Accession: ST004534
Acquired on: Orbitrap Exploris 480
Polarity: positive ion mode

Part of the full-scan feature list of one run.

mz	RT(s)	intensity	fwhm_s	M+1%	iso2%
593.597	61	1.7e6	9	39	-
565.521	61	1.6e6	9	-	-
577.480	61	1.5e6	9	40	-
550.628	61	1.1e6	9	-	-
575.231	61	1.1e6	9	-	-
587.465	61	9.2e5	9	41	-
561.560	61	6.8e5	9	-	-
590.427	61	5.6e5	9	49	-
563.575	61	3.5e5	9	-	-
559.541	61	3.4e5	9	-	-
579.230	61	3.3e5	9	-	-
569.489	61	2.3e5	9	-	-
595.469	61	2.2e5	9	-	-
591.605	61	2.0e5	9	-	-
619.526	63	1.2e7	9	-	-
629.380	63	2.7e6	9	29	-
616.582	63	1.8e6	9	-	-
643.526	63	1.3e6	9	-	-
602.521	63	1.2e6	9	-	-
607.468	63	1.1e6	9	39	18
609.324	63	9.7e5	9	-	-
635.497	63	9.2e5	9	43	-
628.550	63	4.9e5	9	-	-
613.556	63	4.9e5	9	-	-
625.150	63	4.4e5	9	-	-
617.287	63	4.0e5	9	-	-
614.430	63	3.4e5	9	-	-
606.477	63	3.0e5	9	-	-
647.530	63	2.9e5	9	-	-
605.400	63	2.8e5	9	-	-
631.418	63	2.6e5	9	-	-
644.593	63	2.5e5	3	-	-
626.517	63	2.4e5	9	-	-
606.404	63	2.3e5	9	-	-
617.478	63	2.3e5	9	-	-
604.536	64	1.8e6	9	-	-
633.509	64	1.1e6	9	-	-
628.499	64	6.3e5	9	-	-
647.517	64	4.2e5	9	-	-
631.304	64	3.6e5	9	-	-
